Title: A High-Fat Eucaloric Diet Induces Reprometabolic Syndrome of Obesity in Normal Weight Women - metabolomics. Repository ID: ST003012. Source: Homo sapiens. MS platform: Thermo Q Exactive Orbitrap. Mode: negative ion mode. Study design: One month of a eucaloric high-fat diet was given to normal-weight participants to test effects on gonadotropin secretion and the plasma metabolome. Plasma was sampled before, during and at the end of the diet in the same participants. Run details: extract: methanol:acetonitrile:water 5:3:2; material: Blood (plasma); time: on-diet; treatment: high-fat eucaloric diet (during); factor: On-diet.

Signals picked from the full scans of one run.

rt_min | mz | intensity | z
0.55 | 159.077 | 9.3e4 | -
0.55 | 150.860 | 7.8e4 | -
0.55 | 437.980 | 6.3e4 | -
0.56 | 724.975 | 2.8e5 | -
0.56 | 432.976 | 2.0e5 | -
0.56 | 688.998 | 1.6e5 | -
0.56 | 174.946 | 1.5e5 | -
0.56 | 161.011 | 1.3e5 | -
0.56 | 487.976 | 1.3e5 | -
0.56 | 726.972 | 1.2e5 | -
0.56 | 395.967 | 1.2e5 | -
0.56 | 159.844 | 1.1e5 | -
0.56 | 786.975 | 1.1e5 | -
0.56 | 447.982 | 1.1e5 | -
0.56 | 437.487 | 7.7e4 | -
0.56 | 694.003 | 7.3e4 | -
0.56 | 261.008 | 3.4e5 | -
0.56 | 226.976 | 2.2e5 | -
0.56 | 760.951 | 1.9e5 | 1
0.56 | 421.480 | 1.5e5 | -
0.56 | 156.983 | 1.4e5 | -
0.56 | 115.002 | 1.2e5 | -
0.56 | 149.011 | 1.1e5 | -
0.56 | 381.487 | 1.0e5 | -
0.56 | 110.916 | 9.6e4 | -
0.56 | 384.978 | 7.2e4 | -
0.56 | 176.022 | 6.9e4 | -
0.56 | 475.954 | 6.5e4 | -
0.56 | 413.981 | 6.3e4 | -
0.56 | 448.979 | 5.2e4 | -
0.57 | 125.945 | 3.8e5 | -
0.57 | 462.990 | 3.3e5 | -
0.57 | 355.985 | 2.9e5 | -
0.57 | 330.482 | 2.9e5 | -
0.57 | 217.083 | 2.8e5 | -
0.57 | 299.986 | 2.8e5 | -
0.57 | 106.921 | 2.7e5 | -
0.57 | 174.860 | 2.4e5 | -
0.57 | 178.858 | 2.4e5 | -
0.57 | 305.977 | 2.3e5 | -
0.57 | 74.939 | 2.2e5 | -
0.57 | 108.918 | 2.1e5 | -
0.57 | 227.985 | 2.1e5 | -
0.57 | 357.982 | 2.0e5 | -
0.57 | 256.016 | 1.9e5 | -
0.57 | 415.948 | 1.9e5 | -
0.57 | 407.990 | 1.8e5 | -
0.57 | 200.973 | 1.8e5 | -
0.57 | 91.965 | 1.7e5 | -
0.57 | 383.485 | 1.7e5 | -
0.57 | 193.035 | 1.5e5 | -
0.57 | 515.993 | 1.4e5 | -
0.57 | 252.974 | 1.4e5 | -
0.57 | 302.981 | 1.3e5 | -
0.57 | 124.990 | 1.3e5 | -
0.57 | 485.979 | 1.3e5 | -
0.57 | 382.486 | 1.3e5 | -
0.57 | 384.484 | 1.3e5 | -
0.57 | 489.491 | 1.1e5 | -
0.57 | 490.490 | 1.1e5 | -
0.57 | 201.802 | 1.1e5 | -
0.57 | 161.841 | 9.5e4 | -
0.57 | 357.995 | 9.5e4 | -
0.57 | 192.889 | 8.5e4 | -
0.57 | 234.803 | 8.1e4 | -
0.57 | 196.894 | 8.1e4 | -
0.57 | 422.480 | 7.4e4 | -
0.57 | 184.858 | 6.5e4 | -
0.57 | 116.003 | 5.8e4 | -
0.57 | 354.986 | 3.8e5 | -
0.57 | 460.993 | 2.8e5 | 1
0.57 | 177.859 | 2.8e5 | -
0.57 | 147.029 | 2.7e5 | -
0.57 | 409.986 | 2.7e5 | 1
0.57 | 464.986 | 2.4e5 | -
0.57 | 368.986 | 2.3e5 | -
0.57 | 331.481 | 2.0e5 | -
0.57 | 517.990 | 1.9e5 | -
0.57 | 164.835 | 1.8e5 | -
0.57 | 463.988 | 1.7e5 | -
0.57 | 358.980 | 1.7e5 | -
0.57 | 327.486 | 1.6e5 | -
0.57 | 408.987 | 1.5e5 | -
0.57 | 434.973 | 1.3e5 | -
0.57 | 375.985 | 1.2e5 | -
0.57 | 417.946 | 1.2e5 | -
0.57 | 370.980 | 1.0e5 | -
0.57 | 126.030 | 1.0e5 | -
0.57 | 513.996 | 9.9e4 | -
0.57 | 385.481 | 9.8e4 | -
0.57 | 466.984 | 9.8e4 | -
0.57 | 138.030 | 8.5e4 | -
0.57 | 180.855 | 7.9e4 | -
0.57 | 236.800 | 7.6e4 | -
0.57 | 179.856 | 7.4e4 | -
0.57 | 725.977 | 7.3e4 | -
0.57 | 231.803 | 6.5e4 | -
0.57 | 292.991 | 6.4e4 | -
0.57 | 378.960 | 5.2e4 | -
0.58 | 162.842 | 2.7e5 | -
0.58 | 209.030 | 1.7e5 | -
0.58 | 176.858 | 1.6e5 | -
0.58 | 179.860 | 1.5e5 | -
0.58 | 140.045 | 1.5e5 | -
0.58 | 182.031 | 1.4e5 | -
0.58 | 190.892 | 1.3e5 | -
0.58 | 762.949 | 1.1e5 | -
0.58 | 208.934 | 1.0e5 | -
0.58 | 189.040 | 9.6e4 | -
0.58 | 286.026 | 7.6e4 | -
0.58 | 118.000 | 6.9e4 | -
0.58 | 230.801 | 6.6e4 | -
0.58 | 170.056 | 5.7e4 | -
0.58 | 154.868 | 3.2e5 | -
0.58 | 157.862 | 2.9e5 | -
0.58 | 156.865 | 2.2e5 | -
0.58 | 164.839 | 2.0e5 | -
0.58 | 160.061 | 1.9e5 | -
0.58 | 176.836 | 1.8e5 | -
0.58 | 156.924 | 1.5e5 | -
0.58 | 151.873 | 1.4e5 | -
0.58 | 96.921 | 1.4e5 | -
0.58 | 200.931 | 1.2e5 | -
0.58 | 335.982 | 1.1e5 | -
0.58 | 100.932 | 1.1e5 | -
0.58 | 213.880 | 1.0e5 | -
0.58 | 198.934 | 9.4e4 | -
0.58 | 190.855 | 8.4e4 | -
0.58 | 330.016 | 4.9e4 | -
0.59 | 84.008 | 3.2e5 | -
0.59 | 130.050 | 2.0e5 | -
0.59 | 124.014 | 1.5e5 | -
0.59 | 252.881 | 1.2e5 | -
0.59 | 463.954 | 1.0e5 | -
0.59 | 249.881 | 7.6e4 | -
0.59 | 181.000 | 7.2e4 | -
0.59 | 140.011 | 6.4e4 | -
0.59 | 150.066 | 6.2e4 | -
0.59 | 215.010 | 6.0e4 | -
0.59 | 441.925 | 5.8e4 | -
0.59 | 84.019 | 5.3e4 | -
0.59 | 108.901 | 5.3e4 | -
0.59 | 80.024 | 5.2e4 | -
0.59 | 548.000 | 3.7e5 | -
0.59 | 176.874 | 3.7e5 | -
0.59 | 137.873 | 3.7e5 | -
0.59 | 191.055 | 3.4e5 | -
0.59 | 439.928 | 3.4e5 | -
0.59 | 266.947 | 3.2e5 | -
0.59 | 166.012 | 2.9e5 | -
0.59 | 122.035 | 2.6e5 | -
0.59 | 139.870 | 2.2e5 | -
0.59 | 206.032 | 2.1e5 | -
0.59 | 199.010 | 1.8e5 | -
0.59 | 112.998 | 1.7e5 | -
0.59 | 169.863 | 1.6e5 | -
0.59 | 346.994 | 1.4e5 | -
0.59 | 138.920 | 1.3e5 | -
0.59 | 148.051 | 1.3e5 | -
0.59 | 403.951 | 1.3e5 | -
0.59 | 90.018 | 1.2e5 | -
0.59 | 203.103 | 1.1e5 | -
0.59 | 96.019 | 1.0e5 | -
0.59 | 369.983 | 1.0e5 | -
0.59 | 148.949 | 9.6e4 | -
0.59 | 140.917 | 8.5e4 | -
0.59 | 189.988 | 8.4e4 | -
0.59 | 437.917 | 8.3e4 | -
0.59 | 459.913 | 7.9e4 | -
0.59 | 162.966 | 6.8e4 | -
0.59 | 215.936 | 6.0e4 | -
0.59 | 126.018 | 5.6e4 | -
0.59 | 138.066 | 5.4e4 | -
0.60 | 105.018 | 2.9e5 | -
0.60 | 103.002 | 2.7e5 | -
0.60 | 158.978 | 2.5e5 | -
0.60 | 118.898 | 2.5e5 | -
0.60 | 195.051 | 2.3e5 | -
0.60 | 187.041 | 2.2e5 | -
0.60 | 172.993 | 2.1e5 | -
0.60 | 289.995 | 1.8e5 | -
0.60 | 134.035 | 1.7e5 | -
0.60 | 152.886 | 1.7e5 | -
0.60 | 260.024 | 1.7e5 | -
0.60 | 187.009 | 1.6e5 | -
0.60 | 148.979 | 1.5e5 | -
0.60 | 172.946 | 1.5e5 | -
0.60 | 244.968 | 1.5e5 | -
0.60 | 110.023 | 1.4e5 | -
0.60 | 96.008 | 1.3e5 | -
0.60 | 123.055 | 1.2e5 | -
0.60 | 443.921 | 1.1e5 | -
0.60 | 141.029 | 1.1e5 | -
0.60 | 138.889 | 1.1e5 | -
0.60 | 121.013 | 9.7e4 | -
0.60 | 127.039 | 9.2e4 | -
0.60 | 139.050 | 9.2e4 | -
0.60 | 143.070 | 9.2e4 | -
0.60 | 141.018 | 8.1e4 | -
0.60 | 152.883 | 7.7e4 | -
